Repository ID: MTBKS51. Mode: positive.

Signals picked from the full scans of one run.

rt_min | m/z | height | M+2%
17.74 | 450.398 | 1.4e2 | -
17.74 | 473.364 | 1.4e2 | -
17.74 | 655.552 | 1.2e2 | -
17.74 | 501.397 | 1.2e2 | -
17.74 | 422.357 | 1.1e2 | -
17.74 | 499.390 | 1.1e2 | -
17.74 | 703.523 | 1.0e2 | -
17.74 | 420.343 | 1.0e2 | -
17.74 | 425.376 | 7.9e1 | -
17.74 | 523.849 | 7.0e1 | -
17.74 | 556.564 | 6.5e1 | -
17.74 | 922.706 | 5.3e1 | -
17.75 | 419.326 | 1.3e2 | -
17.75 | 661.620 | 1.3e2 | -
17.75 | 668.578 | 1.3e2 | -
17.75 | 409.346 | 1.2e2 | -
17.75 | 435.360 | 1.0e2 | -
17.75 | 710.628 | 9.9e1 | -
17.75 | 639.646 | 6.9e1 | -
17.75 | 768.666 | 6.8e1 | -
17.75 | 737.592 | 6.6e1 | -
17.75 | 338.334 | 5.0e1 | -
17.75 | 483.355 | 4.6e1 | -
17.75 | 906.236 | 4.1e1 | -
17.76 | 421.342 | 1.3e2 | -
17.76 | 699.596 | 1.3e2 | -
17.76 | 599.511 | 1.3e2 | -
17.76 | 407.331 | 1.3e2 | -
17.76 | 686.629 | 1.3e2 | -
17.76 | 449.376 | 1.2e2 | -
17.76 | 431.327 | 1.0e2 | -
17.76 | 696.596 | 9.6e1 | -
17.76 | 702.675 | 9.2e1 | -
17.76 | 500.402 | 8.8e1 | -
17.76 | 745.571 | 6.3e1 | -
17.76 | 499.501 | 4.8e1 | -
17.76 | 921.732 | 4.8e1 | -
17.77 | 657.555 | 1.4e2 | -
17.77 | 475.388 | 1.4e2 | -
17.77 | 654.588 | 1.4e2 | -
17.77 | 453.407 | 1.4e2 | -
17.77 | 627.534 | 1.2e2 | -
17.77 | 335.275 | 1.2e2 | -
17.77 | 702.662 | 1.1e2 | -
17.77 | 692.685 | 9.9e1 | -
17.77 | 713.595 | 7.9e1 | -
17.77 | 322.289 | 7.9e1 | -
17.77 | 336.293 | 6.5e1 | -
17.77 | 291.248 | 6.3e1 | -
17.77 | 528.536 | 6.0e1 | -
17.77 | 458.358 | 5.9e1 | -
17.77 | 766.643 | 5.7e1 | -
17.77 | 693.679 | 5.6e1 | -
17.78 | 543.441 | 1.5e2 | -
17.78 | 497.466 | 1.3e2 | -
17.78 | 433.346 | 1.2e2 | -
17.78 | 501.406 | 1.2e2 | -
17.78 | 423.357 | 1.1e2 | -
17.78 | 397.337 | 1.1e2 | -
17.78 | 484.480 | 1.1e2 | -
17.78 | 663.635 | 1.1e2 | -
17.78 | 645.591 | 1.0e2 | -
17.78 | 470.457 | 1.0e2 | -
17.78 | 541.536 | 9.4e1 | -
17.78 | 625.522 | 9.2e1 | -
17.78 | 704.535 | 8.1e1 | -
17.78 | 444.340 | 6.7e1 | -
17.78 | 489.324 | 6.6e1 | -
17.78 | 611.168 | 5.3e1 | -
17.78 | 352.297 | 5.1e1 | -
17.78 | 463.389 | 1.5e2 | -
17.78 | 527.422 | 1.2e2 | -
17.78 | 555.552 | 1.0e2 | -
17.78 | 415.288 | 8.6e1 | -
17.78 | 482.815 | 5.5e1 | -
17.79 | 702.529 | 1.2e2 | -
17.79 | 731.558 | 7.1e1 | -
17.81 | 508.820 | 1.0e2 | -
17.81 | 463.806 | 8.2e1 | -
17.82 | 462.811 | 1.1e2 | -
17.82 | 104.010 | 1.1e2 | -
17.82 | 108.966 | 6.9e1 | -
17.83 | 332.867 | 1.2e2 | -
17.83 | 195.996 | 7.7e1 | -
17.83 | 137.968 | 7.0e1 | -
17.83 | 158.005 | 1.4e2 | -
17.83 | 126.967 | 5.6e1 | -
17.84 | 170.965 | 6.7e1 | -
17.85 | 199.982 | 1.1e2 | -
17.85 | 398.759 | 6.0e1 | -
17.86 | 241.886 | 1.4e2 | -
17.86 | 130.011 | 9.0e1 | -
17.86 | 282.909 | 3.6e1 | -
17.87 | 277.859 | 1.3e2 | -
17.87 | 271.891 | 6.0e1 | -
17.88 | 110.522 | 9.4e1 | -
17.88 | 163.995 | 6.0e1 | -
17.88 | 250.975 | 4.4e1 | -
17.88 | 176.976 | 4.3e1 | -
17.88 | 402.782 | 4.0e1 | -
